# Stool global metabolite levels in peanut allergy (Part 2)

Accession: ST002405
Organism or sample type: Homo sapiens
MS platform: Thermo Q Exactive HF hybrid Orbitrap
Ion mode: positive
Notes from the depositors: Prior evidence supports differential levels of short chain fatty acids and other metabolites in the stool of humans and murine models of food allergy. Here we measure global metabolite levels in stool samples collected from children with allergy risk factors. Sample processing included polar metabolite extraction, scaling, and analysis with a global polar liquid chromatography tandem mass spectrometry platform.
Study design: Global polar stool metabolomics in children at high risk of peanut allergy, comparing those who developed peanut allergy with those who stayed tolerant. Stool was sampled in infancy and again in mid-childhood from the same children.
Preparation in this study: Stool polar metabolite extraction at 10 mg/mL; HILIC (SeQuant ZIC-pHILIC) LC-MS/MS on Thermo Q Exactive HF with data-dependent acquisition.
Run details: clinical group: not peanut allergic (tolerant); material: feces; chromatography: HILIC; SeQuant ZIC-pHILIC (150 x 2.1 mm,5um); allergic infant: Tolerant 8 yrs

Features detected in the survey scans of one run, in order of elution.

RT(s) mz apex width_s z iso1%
531 171.1132 3.1e5 32 - -
531 206.0445 3.1e5 18 - -
531 90.0556 2.2e5 20 - -
531 180.0658 2.1e5 13 - -
531 192.0869 2.0e5 22 - -
531 176.0508 1.8e5 7 - -
531 281.1117 1.6e5 36 - -
531 231.0966 1.5e5 23 - -
531 308.1324 1.5e5 18 - -
531 128.0711 1.5e5 26 - -
531 246.1631 1.4e5 14 - -
532 230.1020 7.0e5 16 1 11
532 280.1402 5.1e5 15 - -
532 281.1145 1.6e5 36 - -
532 146.9810 1.5e5 16 - -
532 166.5899 1.5e5 16 - -
534 225.0877 8.1e5 16 1 12
534 271.0910 1.8e5 16 - -
534 158.0819 1.5e5 9 - -
535 254.1012 4.5e5 16 1 24
535 206.0456 3.3e5 16 - -
535 383.1788 2.8e5 15 - -
535 198.0767 2.7e5 11 - -
535 217.1190 2.2e5 9 - -
535 214.0719 2.1e5 9 - -
535 231.0989 2.0e5 26 - -
535 138.0555 1.7e5 7 - -
535 271.0938 1.7e5 15 - -
535 335.1335 1.6e5 14 - -
535 277.1381 1.5e5 18 - -
535 240.1061 1.5e5 33 - -
536 130.1129 8.6e5 7 - -
536 118.0630 8.6e5 9 - -
536 175.1086 4.1e5 11 - -
536 242.1011 3.9e5 19 - -
536 271.1274 2.8e5 14 - -
536 144.9828 2.3e5 10 - -
536 264.1355 2.2e5 13 - -
536 119.0835 2.2e5 4 - -
536 74.0972 2.1e5 45 - -
536 226.1196 1.9e5 22 - -
536 226.1175 1.6e5 19 - -
536 270.0988 1.5e5 16 - -
536 214.0705 1.4e5 16 - -
536 293.1113 1.4e5 14 - -
536 319.1518 1.4e5 19 - -
536 351.1743 1.4e5 15 - -
538 230.1034 6.5e5 11 - -
538 222.1326 4.8e5 20 - -
538 254.1035 4.2e5 13 1 25
538 175.1082 3.9e5 16 - -
538 147.0768 3.8e5 16 - -
538 170.0927 3.3e5 12 - -
538 242.1035 3.0e5 23 - -
538 180.0692 2.5e5 13 - -
538 264.1330 2.4e5 16 - -
538 213.1243 2.3e5 12 - -
538 269.1146 2.1e5 25 - -
538 86.0608 1.9e5 9 - -
538 319.1484 1.7e5 26 - -
538 357.1640 1.3e5 15 - -
538 310.1378 1.3e5 21 - -
540 222.1345 5.9e5 18 - -
540 313.1770 4.4e5 19 - -
540 184.0722 4.0e5 14 - -
540 251.1402 4.0e5 21 - -
540 202.1082 3.3e5 11 - -
540 245.1509 3.2e5 29 - -
540 224.1118 2.6e5 12 - -
540 350.1368 2.4e5 16 - -
540 173.0382 2.4e5 10 - -
540 288.2044 2.3e5 14 - -
540 344.1802 2.1e5 12 - -
540 332.1833 2.1e5 11 - -
540 297.1570 1.9e5 13 - -
540 329.1729 1.8e5 6 - -
540 120.0812 1.7e5 12 - -
540 130.1402 1.7e5 14 - -
540 341.1727 1.7e5 19 - -
540 277.1407 1.6e5 12 - -
540 184.1088 1.6e5 5 - -
540 227.1130 1.5e5 18 - -
540 333.1647 1.5e5 35 - -
540 342.1380 1.4e5 47 - -
541 131.0838 6.1e5 14 - -
541 166.0867 5.8e5 11 - -
541 205.0980 4.9e5 11 - -
541 171.1134 3.7e5 19 - -
541 332.1799 3.5e5 8 - -
541 275.1250 2.5e5 48 - -
541 355.1514 2.4e5 11 - -
541 383.1828 2.3e5 18 - -
541 100.0763 1.8e5 24 - -
541 209.0920 1.8e5 9 - -
541 244.0830 1.7e5 11 - -
541 367.1521 1.7e5 12 - -
541 96.2192 1.6e5 9 - -
541 324.1652 1.6e5 16 - -
541 336.2000 1.3e5 12 - -
542 162.1012 5.8e5 21 - -
542 118.0398 5.2e5 11 - -
542 172.1079 5.2e5 16 - -
542 313.1741 4.4e5 16 1 27
542 251.1377 4.1e5 17 - -
542 129.7349 2.7e5 9 - -
542 246.1070 2.4e5 5 - -
542 130.4393 2.3e5 11 - -
542 160.0753 2.3e5 13 - -
542 288.2014 2.3e5 18 - -
542 121.7789 1.8e5 33 - -
544 118.1057 4.3e5 9 - -
544 117.8062 4.0e5 19 - -
544 118.3910 3.4e5 14 - -
544 235.1648 2.7e5 9 - -
544 118.3681 2.7e5 18 - -
544 224.1137 2.6e5 14 - -
544 72.0928 2.6e5 9 - -
544 121.0942 2.5e5 18 - -
544 295.1269 2.5e5 11 - -
544 130.0329 2.2e5 12 - -
544 207.1057 2.1e5 14 - -
544 308.1346 2.1e5 23 - -
544 121.7764 2.1e5 16 - -
544 142.0865 1.5e5 17 - -
544 339.1743 1.5e5 14 - -
546 118.0403 7.7e5 14 - -
546 96.0814 3.4e5 15 - -
546 243.1351 2.5e5 17 - -
546 198.1965 2.5e5 11 - -
546 118.0366 2.3e5 11 - -
547 210.1133 8.2e5 26 - -
547 117.7823 7.8e5 15 3 16
547 166.0869 4.7e5 19 - -
547 161.0940 3.8e5 19 - -
547 218.1391 2.5e5 12 - -
547 160.5792 1.9e5 13 - -
549 261.1456 7.1e5 35 - -
549 155.0816 6.1e5 9 - -
549 246.1082 4.7e5 18 - -
549 200.0909 3.8e5 15 - -
549 250.0746 2.9e5 12 - -
549 240.0845 2.6e5 8 - -
549 331.2324 2.5e5 11 - -
549 294.1086 2.4e5 14 - -
549 316.1374 2.1e5 12 - -
549 107.8704 1.8e5 11 - -
550 118.1008 7.2e5 21 - -
550 118.0713 6.3e5 8 - -
550 200.0925 5.3e5 20 - -
550 139.0182 3.6e5 24 - -
550 291.1539 3.5e5 21 - -
550 232.1173 3.4e5 16 - -
550 72.0924 3.4e5 13 - -
550 409.1792 3.4e5 9 - -
550 347.1791 3.3e5 10 - -
550 77.0920 3.2e5 8 - -
550 341.1340 2.8e5 9 - -
550 144.1022 2.6e5 9 - -
550 148.0607 2.5e5 12 - -
550 347.1834 2.4e5 6 - -
550 114.0665 2.4e5 15 - -
550 209.0928 2.4e5 11 - -
550 355.1481 2.2e5 13 - -
550 118.0559 1.7e5 9 - -
550 181.0973 1.7e5 11 - -
552 184.0608 8.5e5 23 - -
552 118.1327 6.6e5 10 - -
552 118.1021 6.1e5 10 - -
552 190.1080 5.6e5 24 - -
552 172.1088 3.6e5 9 - -
552 250.1385 3.6e5 9 - -
552 246.1092 3.3e5 10 - -
552 336.1827 3.1e5 8 - -
552 84.0450 2.7e5 6 - -
552 205.0973 2.6e5 10 - -
552 409.1841 2.3e5 10 - -
552 295.1301 2.1e5 12 - -
554 116.0481 8.5e5 6 - -
554 115.0506 7.1e5 10 - -
554 278.1243 3.1e5 9 - -
554 278.1217 3.0e5 13 - -
554 313.1016 2.4e5 18 - -
554 194.1019 2.2e5 16 - -
554 218.1525 1.8e5 10 - -
555 116.0930 6.2e5 7 - -
555 219.1046 4.6e5 12 - -
555 204.1238 4.1e5 12 - -
555 291.1560 3.6e5 19 - -
555 164.0739 3.6e5 10 - -
555 260.1248 3.2e5 10 - -
555 195.1132 2.8e5 12 - -
555 224.0548 2.6e5 12 - -
555 260.1954 2.3e5 9 - -
556 155.0820 4.8e5 10 - -
556 182.0807 4.8e5 4 - -
556 174.1131 4.8e5 9 - -
556 159.0770 3.7e5 10 - -
556 175.0718 2.9e5 7 - -
556 325.1378 2.5e5 10 - -
556 292.1040 2.1e5 13 - -
